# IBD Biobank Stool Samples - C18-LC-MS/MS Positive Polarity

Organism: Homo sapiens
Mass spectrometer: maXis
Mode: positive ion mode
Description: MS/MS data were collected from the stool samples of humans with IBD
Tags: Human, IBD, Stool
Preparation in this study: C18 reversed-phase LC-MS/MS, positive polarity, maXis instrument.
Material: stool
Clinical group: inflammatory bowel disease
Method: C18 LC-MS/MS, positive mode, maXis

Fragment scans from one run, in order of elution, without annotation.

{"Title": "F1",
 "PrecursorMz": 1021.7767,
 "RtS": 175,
 "mzs": [110.0646,115.0456,120.0722,126.0466,132.0959,157.1261,174.0812,185.1193,201.1132,202.0754,204.0794,245.1755,246.1786,374.1123,824.6546,829.6906,867.6653,870.3757,891.3719,892.0372,928.7069,972.3964],
 "intensities": [0.45,0.15,0.14,0.16,0.15,0.17,0.25,0.55,0.19,0.50,0.17,1.00,0.16,0.23,0.21,0.13,0.14,0.13,0.14,0.15,0.14,0.13]}

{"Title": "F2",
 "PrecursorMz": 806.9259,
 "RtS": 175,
 "mzs": [127.0772,129.0962,133.0800,136.0699,159.0811,177.1032,180.1054,185.0836,186.1177,187.0986,187.1357,215.1315,229.1442,263.1296,274.1332,300.1418,301.1486,330.1548,340.2430,345.0868,394.1586,602.3176],
 "intensities": [0.25,0.31,0.63,0.35,0.47,0.40,0.26,0.25,0.27,1.00,0.46,0.41,0.36,0.30,0.27,0.26,0.25,0.30,0.26,0.27,0.27,0.35]}

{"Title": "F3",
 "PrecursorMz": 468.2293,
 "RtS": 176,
 "mzs": [110.0663,111.0703,120.0743,130.0604,150.0518,156.0720,159.0832,180.0907,181.0994,212.0966,229.1505,253.0828,271.1331,278.0710,285.1468,286.1443,299.1475,343.1476,344.1576,345.1630,368.1021,468.2295],
 "intensities": [0.19,0.05,0.14,0.07,0.05,0.12,0.06,0.07,0.06,0.07,0.06,0.09,0.10,0.06,0.21,0.06,0.06,0.27,1.00,0.26,0.06,0.15]}

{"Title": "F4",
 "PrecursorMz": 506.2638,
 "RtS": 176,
 "mzs": [103.0494,120.0752,121.0791,129.0963,159.0842,180.0935,183.1074,200.1292,201.1149,217.0842,217.1236,219.1362,226.1076,227.1658,245.0847,245.1179,262.1060,279.1562,280.1530,344.1793,373.1734,390.1965],
 "intensities": [0.07,1.00,0.11,0.10,0.19,0.07,0.07,0.07,0.17,0.08,0.20,0.07,0.15,0.06,0.06,0.16,0.05,0.17,0.08,0.12,0.05,0.09]}

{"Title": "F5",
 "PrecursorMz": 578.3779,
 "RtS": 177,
 "mzs": [136.0703,144.0704,159.0851,169.1285,171.1417,177.1013,180.0934,185.1535,213.1499,214.1511,229.1536,235.0973,243.1168,255.1980,295.1499,299.1335,301.1416,302.1353,560.3711,561.3650,576.6179,578.3787],
 "intensities": [0.08,0.05,0.06,0.06,0.09,0.09,0.06,0.09,0.14,0.07,0.06,0.06,0.06,0.28,0.06,0.06,0.06,0.07,0.18,0.05,0.06,1.00]}

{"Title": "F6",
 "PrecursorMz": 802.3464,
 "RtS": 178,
 "mzs": [125.0646,159.0827,228.1222,229.1065,246.1313,256.1313,257.1330,274.1043,284.1246,285.1271,301.1498,315.1290,371.1521,412.1766,413.1790,432.2026,512.2233,529.2491,530.2513,531.2538,685.2728,802.3452],
 "intensities": [0.06,0.08,0.14,0.11,0.28,0.31,0.05,0.22,0.59,0.11,0.07,0.09,0.10,0.46,0.11,0.08,0.05,1.00,0.29,0.05,0.04,0.11]}

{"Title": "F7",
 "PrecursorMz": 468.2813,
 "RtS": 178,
 "mzs": [96.0634,107.0773,110.0655,119.0768,120.0759,136.0680,155.0976,156.0694,156.0988,159.0825,188.0618,199.1715,227.1624,295.2127,299.1187,344.1539,368.0944,371.1118,422.2795,423.2818,450.2682,468.2827],
 "intensities": [0.04,0.04,0.38,0.06,0.08,0.04,0.04,0.48,0.03,0.04,0.04,0.06,0.07,0.03,0.05,0.04,0.04,0.04,0.26,0.13,0.04,1.00]}

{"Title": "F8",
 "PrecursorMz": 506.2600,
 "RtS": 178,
 "mzs": [120.0744,121.0774,129.0970,130.0597,132.0714,132.0949,136.0701,144.0733,159.0832,160.0866,187.0766,202.0718,217.1211,226.1051,245.1153,250.1076,274.1081,279.1580,301.1365,302.1003,365.1313,436.1935],
 "intensities": [0.82,0.19,0.33,0.29,0.21,0.25,0.23,0.23,1.00,0.15,0.15,0.48,0.24,0.15,0.45,0.15,0.22,0.19,0.25,0.18,0.20,0.20]}

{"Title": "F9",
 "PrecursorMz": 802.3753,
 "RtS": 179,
 "mzs": [125.0688,159.0889,228.1304,229.1146,246.1399,256.1404,257.1432,274.1140,284.1347,285.1382,301.1618,315.1399,371.1643,398.1660,412.1918,413.1933,432.2164,512.2421,529.2679,530.2711,531.2715,802.3757],
 "intensities": [0.07,0.11,0.19,0.21,0.31,0.33,0.06,0.23,0.59,0.10,0.08,0.08,0.10,0.05,0.46,0.10,0.08,0.06,1.00,0.26,0.08,0.08]}

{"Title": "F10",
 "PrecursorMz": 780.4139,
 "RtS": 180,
 "mzs": [120.0791,136.0717,187.1042,221.0878,235.1053,277.1535,300.1879,318.1747,329.2174,334.1705,368.1551,369.1571,431.2602,436.2159,453.2416,454.2460,481.2340,482.2359,566.3234,594.3188,595.3154,780.4235],
 "intensities": [0.68,0.22,0.78,0.20,0.17,0.16,0.25,0.60,0.16,0.17,1.00,0.18,0.18,0.16,0.36,0.15,0.46,0.25,0.36,0.50,0.20,0.15]}

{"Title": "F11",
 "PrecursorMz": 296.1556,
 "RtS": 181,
 "mzs": [106.0629,110.0575,120.0783,124.0721,125.0794,126.0851,136.0720,162.0871,164.0669,165.0706,180.0951,197.1010,211.1172,212.1237,225.1340,226.1362,269.1211,270.1279,271.1371,283.1370,285.1526,286.1558],
 "intensities": [0.24,0.45,0.12,0.65,0.49,0.11,0.53,0.11,0.45,0.13,0.20,0.11,0.58,0.32,0.33,0.16,0.24,0.31,0.38,0.40,1.00,0.14]}

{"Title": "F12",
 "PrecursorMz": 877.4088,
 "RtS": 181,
 "mzs": [130.0649,159.0869,228.1290,229.1117,246.1382,256.1387,284.1324,301.1067,315.1346,410.1754,412.1853,413.1889,428.1779,487.1648,529.2639,530.2635,668.2759,699.3115,711.2963,798.3772,799.3760,839.3555],
 "intensities": [0.26,0.36,0.42,0.45,0.49,0.79,0.59,0.30,0.25,0.28,0.52,0.23,0.20,0.27,1.00,0.59,0.28,0.30,0.21,0.41,0.35,0.23]}

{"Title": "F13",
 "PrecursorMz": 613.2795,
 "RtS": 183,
 "mzs": [110.0689,129.0993,130.0446,185.1273,190.0758,193.0912,202.0767,205.0967,236.1336,257.1758,313.1390,321.1528,358.0976,365.1342,366.1382,392.0656,462.1323,490.2112,491.2220,569.2775,608.2000,613.2791],
 "intensities": [0.18,0.20,0.22,0.14,0.15,0.16,0.16,0.16,0.15,0.15,0.18,0.25,0.17,1.00,0.36,0.15,0.14,0.39,0.16,0.18,0.16,0.39]}

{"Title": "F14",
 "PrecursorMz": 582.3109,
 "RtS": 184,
 "mzs": [110.0703,111.0401,120.0780,121.0812,136.0711,137.0524,148.0706,159.0857,166.0806,177.0974,178.1348,185.1588,187.0695,205.0909,265.1478,272.1677,303.1093,304.1105,305.1335,318.1686,343.1541,559.2314],
 "intensities": [0.11,0.12,0.22,0.10,0.15,0.12,0.14,0.15,0.17,0.24,0.11,0.44,0.14,0.38,0.11,0.12,1.00,0.12,0.10,0.36,0.17,0.11]}

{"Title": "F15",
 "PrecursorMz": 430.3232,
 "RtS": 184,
 "mzs": [103.0530,128.0681,147.1134,154.8895,165.0932,171.1094,187.0873,188.0638,217.1271,240.1026,257.1376,269.1369,273.2151,288.1409,292.9249,293.0848,294.0759,309.0941,316.1229,331.2145,411.1924,430.3216],
 "intensities": [0.08,0.29,0.08,0.07,0.07,0.07,0.11,0.08,0.07,0.07,0.11,0.08,0.10,0.11,0.09,0.07,0.07,0.07,0.11,0.07,0.07,1.00]}

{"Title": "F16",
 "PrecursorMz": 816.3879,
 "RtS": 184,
 "mzs": [159.0887,160.0925,197.1238,217.1137,229.1503,242.1447,243.1301,246.1194,256.1399,257.1447,260.1536,274.1140,284.1330,285.1360,315.1340,384.1972,412.1889,413.1922,543.2804,544.2855,545.2792,685.2840],
 "intensities": [0.22,0.10,0.12,0.22,0.10,0.29,0.18,0.13,0.38,0.16,0.40,0.31,0.52,0.18,0.13,0.10,0.52,0.18,1.00,0.36,0.15,0.12]}

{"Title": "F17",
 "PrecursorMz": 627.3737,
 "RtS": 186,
 "mzs": [130.0612,132.0770,136.0733,159.0884,183.1483,187.0859,197.1251,200.1353,229.1511,230.1549,249.1210,255.1457,272.1706,273.1739,300.1646,301.1666,321.1436,325.1887,328.2171,399.2272,531.3735,624.0198],
 "intensities": [0.07,0.09,0.07,0.15,0.06,0.06,0.10,0.13,1.00,0.15,0.06,0.16,0.75,0.07,0.32,0.08,0.06,0.06,0.15,0.07,0.06,0.06]}

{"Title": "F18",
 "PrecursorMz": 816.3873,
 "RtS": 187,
 "mzs": [242.1460,243.1294,246.1184,256.1392,257.1421,260.1543,261.1598,274.1145,284.1339,285.1363,301.1591,315.1382,371.1639,412.1898,413.1918,446.2286,526.2562,543.2823,544.2849,685.2921,686.2950,816.3853],
 "intensities": [0.24,0.29,0.20,0.38,0.09,0.54,0.09,0.22,0.53,0.11,0.14,0.12,0.16,0.55,0.15,0.08,0.08,1.00,0.37,0.08,0.08,0.12]}

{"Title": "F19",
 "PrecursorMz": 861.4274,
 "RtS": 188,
 "mzs": [159.0911,186.0886,202.0818,212.0653,213.0503,230.0766,247.1029,278.1155,283.1430,284.0877,301.1151,301.1515,302.1522,318.1404,414.2026,414.2372,431.2233,436.2174,485.2688,587.7697,643.3411,661.3501],
 "intensities": [0.28,0.44,0.29,0.42,0.34,0.68,1.00,0.39,0.30,0.37,0.30,0.56,0.29,0.80,0.41,0.32,0.70,0.38,0.37,0.32,0.45,0.41]}

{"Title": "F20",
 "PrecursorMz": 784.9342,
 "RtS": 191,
 "mzs": [136.0758,171.1539,199.1418,199.1817,200.1824,201.1200,213.1589,215.1381,227.1741,228.1781,235.1430,281.2247,326.2433,327.2434,362.2051,376.2207,425.3117,460.2214,489.2990,491.2458,491.7553,573.2900],
 "intensities": [0.31,0.12,0.20,0.65,0.19,0.10,0.18,0.16,1.00,0.17,0.13,0.11,0.62,0.11,0.14,0.13,0.22,0.11,0.16,0.23,0.14,0.18]}

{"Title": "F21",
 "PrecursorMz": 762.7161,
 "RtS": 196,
 "mzs": [110.0728,129.1074,136.0765,147.0771,157.1343,158.1432,159.0929,171.0564,183.1477,185.1276,187.1064,215.1353,217.1368,263.1312,282.1115,290.1473,298.2122,317.1086,360.1553,380.1108,396.1227,445.2458],
 "intensities": [0.16,0.16,0.15,0.19,0.59,0.19,0.21,0.15,0.18,1.00,0.18,0.16,0.29,0.19,0.14,0.18,0.16,0.15,0.15,0.20,0.14,0.15]}

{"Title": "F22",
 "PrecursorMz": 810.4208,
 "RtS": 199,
 "mzs": [120.0799,121.0870,189.0676,219.1464,247.1443,263.1378,302.1500,304.1617,336.1371,337.1420,338.1377,377.2220,407.2109,408.2130,421.2312,435.2050,436.2119,437.2106,449.2220,520.2991,548.2870,549.2930],
 "intensities": [0.32,0.12,0.12,0.19,0.11,0.62,0.09,0.17,1.00,0.19,0.10,0.11,0.42,0.10,0.11,0.60,0.13,0.11,0.12,0.34,0.42,0.19]}

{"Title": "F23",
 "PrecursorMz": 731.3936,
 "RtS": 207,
 "mzs": [187.0723,227.1799,229.1547,230.1591,254.1519,256.1289,270.1083,272.1561,282.1092,300.1563,300.1870,344.1980,362.2122,371.1574,383.1900,442.1873,447.2244,484.2543,530.2571,548.2754,573.2872,643.3426],
 "intensities": [0.07,0.09,1.00,0.17,0.07,0.06,0.08,0.11,0.06,0.23,0.08,0.06,0.06,0.07,0.13,0.06,0.09,0.06,0.11,0.06,0.06,0.10]}

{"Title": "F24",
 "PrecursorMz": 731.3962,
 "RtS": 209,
 "mzs": [104.9156,105.8563,120.0819,187.0707,229.1234,229.1539,230.1590,277.1190,300.1546,300.1912,317.2111,368.2273,371.1519,401.2018,447.2223,461.1845,502.4519,530.2590,548.2711,602.9702,606.7833,643.3431],
 "intensities": [0.12,0.13,0.19,0.18,0.12,1.00,0.20,0.12,0.25,0.15,0.12,0.12,0.12,0.14,0.13,0.12,0.14,0.22,0.21,0.12,0.14,0.17]}

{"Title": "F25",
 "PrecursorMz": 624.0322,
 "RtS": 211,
 "mzs": [289.9409,331.9531,393.9691,413.9760,415.9729,455.9902,475.9950,477.9868,540.0055,541.0085,558.0142,622.0292,624.0347],
 "intensities": [0.02,0.03,0.03,0.03,0.03,0.04,0.05,0.05,0.13,0.03,0.04,1.00,0.03]}

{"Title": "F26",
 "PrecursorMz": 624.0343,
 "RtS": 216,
 "mzs": [393.9703,413.9778,415.9731,455.9876,475.9922,477.9874,540.0048,558.0161,622.0286,624.0359],
 "intensities": [0.03,0.03,0.03,0.03,0.03,0.07,0.16,0.04,1.00,0.02]}

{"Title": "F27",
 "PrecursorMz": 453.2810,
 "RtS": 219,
 "mzs": [151.1133,152.1413,162.0307,171.1187,180.9289,205.1600,216.1831,273.1197,289.0580,292.1075,295.1553,304.0809,310.1473,323.2352,351.2470,352.2572,360.2408,381.0686,393.2667,401.6844,451.2640,453.2808],
 "intensities": [0.08,0.09,0.09,0.11,0.09,0.08,0.08,0.11,0.09,0.09,0.11,0.08,0.09,0.10,0.12,0.11,0.09,0.08,0.11,0.08,0.11,1.00]}

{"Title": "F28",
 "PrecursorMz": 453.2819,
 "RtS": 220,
 "mzs": [51.0520,130.8933,131.0913,154.9394,159.1161,215.0858,232.1535,257.1010,274.9197,276.9173,305.1462,313.2133,348.1656,350.9342,351.2463,357.0151,359.2458,371.2192,375.2499,393.2556,451.2683,453.2818],
 "intensities": [0.12,0.12,0.14,0.12,0.26,0.12,0.12,0.12,0.12,0.12,0.12,0.12,0.13,0.13,0.14,0.14,0.12,0.13,0.19,0.15,0.23,1.00]}

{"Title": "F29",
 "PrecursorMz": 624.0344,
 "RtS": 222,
 "mzs": [393.9695,413.9783,455.9875,475.9924,477.9887,540.0052,558.0183,622.0297,624.0330],
 "intensities": [0.03,0.02,0.03,0.03,0.07,0.13,0.04,1.00,0.02]}

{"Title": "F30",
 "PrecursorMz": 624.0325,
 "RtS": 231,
 "mzs": [351.9594,393.9699,415.9762,455.9869,475.9935,477.9881,540.0048,541.0063,558.0140,622.0287,622.1135,624.0311],
 "intensities": [0.03,0.08,0.02,0.03,0.04,0.08,0.13,0.03,0.04,1.00,0.02,0.03]}

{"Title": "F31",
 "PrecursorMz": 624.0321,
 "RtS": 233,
 "mzs": [331.9545,393.9702,413.9749,415.9722,455.9865,475.9934,477.9910,540.0064,541.0066,558.0161,622.0292,624.0303],
 "intensities": [0.02,0.04,0.04,0.03,0.03,0.04,0.07,0.16,0.03,0.05,1.00,0.04]}

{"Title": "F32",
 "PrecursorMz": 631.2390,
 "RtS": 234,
 "mzs": [143.0883,149.0968,156.0771,173.9837,174.0886,196.0891,199.1236,219.1215,227.0846,241.1034,269.0893,289.0039,325.1191,338.9766,341.1393,343.1578,344.7319,345.1445,346.1483,401.1906,406.1776,508.2027],
 "intensities": [0.10,0.15,0.11,0.10,0.10,0.10,0.10,0.10,0.17,0.13,0.12,0.11,0.13,0.10,0.10,0.11,0.10,1.00,0.34,0.10,0.14,0.14]}

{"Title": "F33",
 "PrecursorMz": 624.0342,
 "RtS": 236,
 "mzs": [331.9538,351.9585,393.9714,413.9747,415.9706,455.9871,475.9917,477.9895,540.0054,541.0036,558.0164,622.0298,624.0327],
 "intensities": [0.03,0.02,0.03,0.03,0.02,0.04,0.03,0.05,0.13,0.03,0.04,1.00,0.03]}

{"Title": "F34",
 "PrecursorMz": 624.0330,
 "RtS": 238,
 "mzs": [331.9547,351.9579,393.9715,413.9761,415.9720,455.9878,475.9938,477.9875,540.0047,541.0077,558.0164,622.0286,624.0369],
 "intensities": [0.02,0.03,0.03,0.03,0.03,0.03,0.04,0.05,0.12,0.02,0.05,1.00,0.03]}

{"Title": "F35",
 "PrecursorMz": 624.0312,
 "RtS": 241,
 "mzs": [331.9549,393.9705,413.9778,415.9737,455.9849,475.9941,477.9898,540.0054,541.0120,558.0150,622.0292],
 "intensities": [0.03,0.04,0.02,0.04,0.03,0.02,0.06,0.13,0.02,0.06,1.00]}

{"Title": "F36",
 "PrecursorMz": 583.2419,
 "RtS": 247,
 "mzs": [48.9162,116.8610,180.1025,226.1056,241.1302,255.1400,271.1007,279.1103,284.1057,285.1182,297.1159,298.1192,299.1311,355.2538,356.2629,385.1613,447.2301,479.2220,509.2174,524.2057,566.2285,583.2421],
 "intensities": [0.04,0.03,0.03,0.04,0.06,0.04,0.04,0.06,0.04,0.04,1.00,0.23,0.16,0.09,0.04,0.04,0.05,0.04,0.04,0.03,0.04,0.50]}

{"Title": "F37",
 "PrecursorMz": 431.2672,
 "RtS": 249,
 "mzs": [117.0696,133.1012,157.0936,180.9198,186.1303,199.1430,213.1143,236.0414,260.0970,266.7005,267.0674,281.0981,301.1079,309.1493,314.2060,319.8012,330.2759,333.1612,337.1955,393.2050,429.2382,431.2664],
 "intensities": [0.03,0.03,0.07,0.05,0.04,0.04,0.03,0.03,0.03,0.03,0.03,0.03,0.03,0.03,0.03,0.03,0.03,0.04,0.06,0.05,0.03,1.00]}

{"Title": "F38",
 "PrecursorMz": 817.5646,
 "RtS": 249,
 "mzs": [149.0913,153.1278,171.1168,181.1739,183.1097,199.1448,207.1357,230.0696,245.1476,261.2138,337.2471,338.2500,355.2555,355.3243,356.2606,357.2617,371.2474,373.2648,374.2700,375.2621,456.7389,542.1421],
 "intensities": [0.03,0.03,0.03,0.03,0.03,0.03,0.06,0.03,0.04,0.03,0.03,0.03,1.00,0.03,0.22,0.06,0.04,0.58,0.16,0.03,0.03,0.03]}

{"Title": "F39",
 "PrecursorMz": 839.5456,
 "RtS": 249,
 "mzs": [137.0911,334.8141,355.2544,356.2553,373.2621,373.2976,374.2624,424.1354,429.2539,430.8301,430.9498,431.2682,432.2701,432.3250,433.2717,449.2775,530.0245,534.0178,596.6340,599.6871,837.5270,839.5440],
 "intensities": [0.03,0.03,0.11,0.08,0.08,0.04,0.04,0.03,0.06,0.04,0.03,1.00,0.28,0.04,0.07,0.06,0.03,0.03,0.04,0.03,0.04,0.04]}

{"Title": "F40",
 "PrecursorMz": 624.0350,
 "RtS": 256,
 "mzs": [331.9554,393.9686,413.9790,415.9698,455.9872,475.9931,477.9869,540.0049,558.0135,622.0286,624.0356],
 "intensities": [0.02,0.03,0.03,0.03,0.03,0.05,0.08,0.14,0.04,1.00,0.04]}

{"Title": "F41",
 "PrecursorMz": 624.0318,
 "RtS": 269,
 "mzs": [331.9526,393.9690,413.9769,415.9733,455.9867,475.9933,477.9888,540.0057,558.0162,622.0298,624.0339],
 "intensities": [0.03,0.04,0.03,0.03,0.03,0.04,0.06,0.14,0.06,1.00,0.03]}

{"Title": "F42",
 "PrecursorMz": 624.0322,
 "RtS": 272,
 "mzs": [393.9681,413.9746,415.9739,455.9851,475.9943,477.9894,540.0052,541.0092,558.0132,622.0286,624.0331],
 "intensities": [0.04,0.03,0.02,0.03,0.04,0.07,0.14,0.03,0.05,1.00,0.03]}

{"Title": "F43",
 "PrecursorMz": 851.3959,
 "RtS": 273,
 "mzs": [166.0787,178.9663,182.1850,254.8809,390.7327,427.1747,435.8042,437.0874,437.1938,438.1970,438.2612,438.3026,439.2022,474.1888,475.0853,500.1420,518.4888,524.4714,526.2894,552.1497,618.2850,673.5497],
 "intensities": [0.03,0.03,0.04,0.04,0.03,0.04,0.03,0.03,1.00,0.36,0.08,0.04,0.10,0.03,0.03,0.03,0.03,0.03,0.03,0.03,0.03,0.03]}

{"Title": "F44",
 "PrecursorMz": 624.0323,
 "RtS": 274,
 "mzs": [393.9713,413.9745,415.9724,455.9866,475.9933,477.9893,540.0074,558.0165,622.0294,624.0319],
 "intensities": [0.04,0.03,0.03,0.02,0.03,0.06,0.13,0.04,1.00,0.03]}

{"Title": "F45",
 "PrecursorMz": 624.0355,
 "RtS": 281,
 "mzs": [331.9526,393.9719,413.9784,415.9738,455.9874,475.9939,477.9891,540.0060,541.0054,558.0152,622.0290,624.0310],
 "intensities": [0.02,0.03,0.02,0.04,0.02,0.05,0.08,0.15,0.02,0.07,1.00,0.03]}

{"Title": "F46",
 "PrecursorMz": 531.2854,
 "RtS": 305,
 "mzs": [91.0568,104.0625,107.0880,111.0458,118.0886,119.0882,120.0914,129.0562,133.0678,134.0707,135.0833,235.1542,263.1333,264.1385],
 "intensities": [0.02,0.02,0.02,0.03,0.05,1.00,0.08,0.02,0.17,0.02,0.07,0.02,0.11,0.02]}

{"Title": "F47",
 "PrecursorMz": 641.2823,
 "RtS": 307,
 "mzs": [119.0846,120.0884,122.0144,144.0266,153.0308,166.0373,175.0416,178.0552,185.0090,227.0779,233.0737,234.0798,236.0854,242.0804,245.0936,254.0959,300.1102,367.1453,368.1486,391.1010,407.0985,437.1879],
 "intensities": [0.45,0.09,0.08,0.11,0.10,0.47,0.28,0.09,0.09,0.12,0.92,0.12,0.20,0.19,0.15,0.09,1.00,0.39,0.08,0.10,0.08,0.10]}

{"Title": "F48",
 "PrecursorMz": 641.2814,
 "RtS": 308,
 "mzs": [119.0856,144.0268,153.0258,166.0365,167.0430,175.0442,178.0560,211.0616,233.0733,236.0867,245.0947,254.0976,257.0305,300.1101,301.1068,367.1446,368.1475,434.6850,435.1808,437.1928,453.1614,471.1608],
 "intensities": [0.22,0.11,0.11,0.43,0.08,0.33,0.08,0.07,1.00,0.09,0.09,0.07,0.11,0.87,0.07,0.28,0.07,0.07,0.08,0.13,0.10,0.14]}

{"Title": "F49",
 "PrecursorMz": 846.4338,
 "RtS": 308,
 "mzs": [107.0848,119.0848,120.0873,129.0539,135.0793,136.0830,147.0638,233.0744,281.1361,282.1399,295.1139,300.1086,367.1451,415.2080,416.2118,417.2126,432.2321,433.2494,434.1791,434.6821,435.2667,437.1897],
 "intensities": [0.04,1.00,0.11,0.05,0.44,0.04,0.07,0.08,0.29,0.03,0.03,0.16,0.14,1.00,0.21,0.05,0.03,0.04,0.09,0.06,0.03,0.63]}

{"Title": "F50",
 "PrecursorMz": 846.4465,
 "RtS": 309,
 "mzs": [119.0866,120.0899,129.0547,135.0815,136.0849,147.0673,233.0770,281.1407,282.1426,300.1135,367.1498,367.6516,415.2147,416.2174,417.2229,432.2402,433.2528,434.1867,434.6885,435.2761,437.1961,438.1992],
 "intensities": [1.00,0.09,0.05,0.36,0.04,0.05,0.05,0.36,0.06,0.19,0.14,0.06,0.98,0.28,0.06,0.04,0.04,0.13,0.03,0.04,0.79,0.04]}

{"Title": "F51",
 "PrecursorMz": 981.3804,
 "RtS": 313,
 "mzs": [433.0934,434.1126,437.2099,438.2194,453.1686,454.1689,455.9066,471.1800,472.1834,473.1730,474.1737,489.1847,491.1917,549.4163,567.1653,567.2474,568.1658,568.2493,569.1759,571.3452,586.2970,618.2418],
 "intensities": [0.13,0.06,0.09,0.08,0.11,0.06,0.04,0.19,0.05,0.18,0.07,0.06,0.09,0.05,1.00,0.05,0.37,0.06,0.07,0.05,0.04,0.04]}

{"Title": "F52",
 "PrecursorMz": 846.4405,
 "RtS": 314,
 "mzs": [119.0854,120.0882,129.0550,135.0800,136.0825,147.0647,233.0739,263.1276,281.1378,282.1402,300.1093,367.1469,367.6503,397.2025,415.2107,416.2135,417.2149,433.2531,434.1816,434.6855,437.1924,438.2007],
 "intensities": [0.95,0.12,0.06,0.45,0.07,0.09,0.04,0.04,0.30,0.06,0.09,0.08,0.03,0.04,0.83,0.23,0.03,0.07,0.05,0.04,1.00,0.03]}

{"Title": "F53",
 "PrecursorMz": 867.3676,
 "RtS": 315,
 "mzs": [119.0872,221.1120,437.1894,453.1660,454.1693,455.1665,456.1698,473.2556,829.4662,845.4566],
 "intensities": [0.02,0.02,0.06,1.00,0.29,0.12,0.04,0.02,0.02,0.03]}

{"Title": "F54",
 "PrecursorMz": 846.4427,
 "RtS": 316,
 "mzs": [119.0855,120.0879,129.0556,133.0631,135.0799,136.0826,147.0640,166.0369,281.1367,282.1414,283.1444,295.1206,367.1464,415.2103,416.2144,417.2155,432.2378,433.2523,434.1819,435.2700,437.1924,438.1927],
 "intensities": [0.63,0.05,0.05,0.03,0.31,0.03,0.10,0.04,0.21,0.06,0.03,0.05,0.03,0.62,0.19,0.07,0.03,0.09,0.02,0.06,1.00,0.06]}

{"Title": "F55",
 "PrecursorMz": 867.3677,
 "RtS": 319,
 "mzs": [119.0839,381.0301,437.1899,438.1955,453.1669,453.2517,454.1693,455.1692,456.1669,567.1423],
 "intensities": [0.02,0.02,0.05,0.02,1.00,0.02,0.30,0.11,0.02,0.02]}

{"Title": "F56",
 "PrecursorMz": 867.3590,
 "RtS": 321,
 "mzs": [309.0296,336.3608,338.0618,370.7741,379.2153,394.6907,415.2092,430.7183,437.1913,451.1511,451.2247,453.1604,453.2778,454.1637,455.1608,456.1629,472.1251,483.5394,486.9942,498.1243,544.1943,655.4799],
 "intensities": [0.02,0.03,0.02,0.03,0.02,0.03,0.03,0.03,0.08,0.02,0.03,1.00,0.04,0.32,0.18,0.06,0.03,0.03,0.02,0.02,0.04,0.02]}

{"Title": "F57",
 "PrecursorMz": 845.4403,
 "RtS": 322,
 "mzs": [119.0840,120.0898,135.0777,135.1037,136.0827,281.1348,357.2754,367.1352,411.1823,415.2070,416.2075,431.2308,432.2401,433.2485,434.1877,435.2630,437.1871,453.1602,454.1637,455.1529,628.3749,635.3618],
 "intensities": [0.93,0.15,0.71,0.18,0.20,0.30,0.32,0.14,0.17,1.00,0.44,0.22,0.35,0.42,0.15,0.47,0.96,0.52,0.16,0.15,0.15,0.16]}

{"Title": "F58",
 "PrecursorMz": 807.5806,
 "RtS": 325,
 "mzs": [166.0520,189.1718,357.2802,359.2850,391.2438,393.7162,403.2724,413.2695,415.2853,415.4395,416.2872,417.2902,433.2957,434.2976,437.1966,438.2027],
 "intensities": [0.02,0.02,0.08,0.02,0.05,0.02,0.03,0.03,1.00,0.02,0.31,0.08,0.24,0.06,0.05,0.03]}

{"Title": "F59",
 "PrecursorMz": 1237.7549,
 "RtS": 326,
 "mzs": [233.0723,300.1129,349.6609,367.1526,415.2224,431.2505,434.1867,434.6836,449.2645,467.2723,641.2979,641.4219,823.5363,824.5506,843.4444,845.4570,845.8367,846.4584,847.4630,848.4678,849.4534,1145.1519],
 "intensities": [0.02,0.07,0.02,0.08,0.03,0.03,0.14,0.05,0.05,0.03,0.03,0.02,0.04,0.03,0.05,1.00,0.03,0.74,0.21,0.04,0.03,0.02]}

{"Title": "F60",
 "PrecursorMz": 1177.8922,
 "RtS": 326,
 "mzs": [119.0885,135.0829,189.1937,238.7926,321.2554,339.2701,340.2103,340.2644,357.2814,358.2841,359.2885,375.2917,376.2935,393.3080,573.1210,723.8142,739.9249,767.5844,768.5798,785.5937,786.5999,787.6027],
 "intensities": [0.04,0.03,0.03,0.03,0.03,0.10,0.03,0.07,1.00,0.25,0.11,0.28,0.10,0.05,0.03,0.03,0.03,0.04,0.05,0.17,0.08,0.03]}
